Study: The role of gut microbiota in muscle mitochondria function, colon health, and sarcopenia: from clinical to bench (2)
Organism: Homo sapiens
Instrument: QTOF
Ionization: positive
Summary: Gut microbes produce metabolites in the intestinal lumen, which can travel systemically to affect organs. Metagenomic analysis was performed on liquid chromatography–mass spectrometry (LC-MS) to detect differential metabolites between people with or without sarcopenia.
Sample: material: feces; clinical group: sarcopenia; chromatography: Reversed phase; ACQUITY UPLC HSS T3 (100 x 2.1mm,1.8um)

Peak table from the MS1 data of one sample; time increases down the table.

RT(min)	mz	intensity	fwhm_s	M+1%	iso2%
2.50	318.227	3.6e2	2	-	-
2.51	253.153	7.5e2	4	-	-
2.51	309.180	6.9e2	7	-	-
2.51	323.196	4.7e2	4	-	-
2.51	367.149	4.5e2	4	-	-
2.52	81.070	7.8e2	5	-	-
2.52	295.165	4.4e2	4	-	-
2.52	153.979	4.2e2	4	-	-
2.52	185.012	3.1e2	2	-	-
2.52	111.985	2.6e2	4	-	-
2.52	174.113	1.7e3	3	-	-
2.52	127.076	7.9e2	7	-	-
2.52	308.111	6.5e2	2	-	-
2.52	260.067	4.0e2	2	-	-
2.52	159.993	3.1e2	4	-	-
2.53	303.169	5.3e2	3	-	-
2.53	178.134	4.0e2	2	-	-
2.53	177.948	3.8e2	27	-	-
2.53	369.115	3.7e2	4	-	-
2.53	294.179	3.2e2	4	-	-
2.53	415.120	3.1e2	4	-	-
2.54	250.143	6.8e2	3	-	-
2.54	239.089	4.7e2	6	-	-
2.54	118.086	4.1e2	2	-	-
2.54	337.211	3.8e2	3	-	-
2.54	313.187	3.1e2	3	-	-
2.55	351.228	1.3e3	3	-	-
2.55	296.124	1.3e3	3	-	-
2.55	303.227	1.2e3	4	-	-
2.55	331.223	9.9e2	3	-	-
2.55	190.050	7.2e2	4	-	-
2.55	187.144	5.3e2	7	-	-
2.55	325.176	4.4e2	4	-	-
2.55	95.061	4.0e2	4	-	-
2.55	183.101	3.9e2	11	-	-
2.56	120.081	4.6e2	4	-	-
2.56	69.994	3.9e2	10	-	-
2.56	244.118	3.7e2	3	-	-
2.56	293.109	2.8e2	2	-	-
2.56	366.129	2.5e2	2	-	-
2.57	228.123	1.7e3	3	-	-
2.57	265.157	1.6e3	4	-	-
2.57	130.087	4.9e2	12	-	-
2.57	181.085	3.5e2	20	-	-
2.57	475.119	3.3e2	3	-	-
2.57	199.095	4.2e2	9	-	-
2.57	340.223	3.5e2	2	-	-
2.58	156.102	3.9e2	4	-	-
2.58	130.159	3.3e2	15	-	-
2.58	207.065	3.2e2	2	-	-
2.59	192.065	8.9e2	4	-	-
2.59	326.037	7.5e2	3	-	-
2.59	285.144	6.6e2	3	-	-
2.59	259.201	4.9e2	5	-	-
2.59	255.128	4.5e2	3	-	-
2.59	331.197	4.4e2	2	-	-
2.59	217.155	4.2e2	2	-	-
2.59	355.100	3.5e2	3	-	-
2.59	158.081	3.3e2	2	-	-
2.59	261.129	2.8e2	4	-	-
2.60	251.101	9.2e2	3	-	-
2.60	311.168	6.0e2	3	-	-
2.60	316.222	5.7e2	4	-	-
2.60	283.115	5.1e2	6	-	-
2.60	176.989	3.8e2	10	-	-
2.60	300.191	3.6e2	5	-	-
2.60	529.151	3.5e2	2	-	-
2.60	136.074	3.1e2	2	-	-
2.61	158.118	1.5e3	3	-	-
2.61	165.054	6.4e2	5	-	-
2.61	351.105	4.3e2	2	-	-
2.62	321.092	1.3e3	2	-	-
2.62	240.123	1.2e3	3	-	-
2.62	314.180	9.5e2	3	-	-
2.62	140.107	6.4e2	2	-	-
2.62	231.085	6.2e2	2	-	-
2.62	216.123	5.8e2	2	-	-
2.62	349.089	5.6e2	3	-	-
2.62	387.125	5.6e2	5	-	-
2.62	197.118	4.0e2	13	-	-
2.62	241.106	3.9e2	22	-	-
2.63	271.165	1.5e3	11	-	-
2.63	295.165	1.3e3	8	-	-
2.63	121.029	3.8e2	2	-	-
2.63	198.113	3.6e2	2	-	-
2.64	172.097	1.3e3	3	-	-
2.65	214.108	3.8e2	2	-	-
2.65	196.098	2.8e2	2	-	-
2.66	89.060	8.2e2	4	-	-
2.66	352.223	6.6e2	5	-	-
2.66	287.207	5.9e2	5	-	-
2.66	133.086	5.7e2	2	-	-
2.66	177.113	5.3e2	2	-	-
2.66	91.015	3.8e2	27	-	-
2.66	211.100	5.9e2	3	-	-
2.66	246.079	5.8e2	2	-	-
2.66	239.143	3.5e2	2	-	-
2.66	251.176	2.6e2	2	-	-
2.67	323.073	1.3e3	4	-	-
2.67	240.087	8.8e2	3	-	-
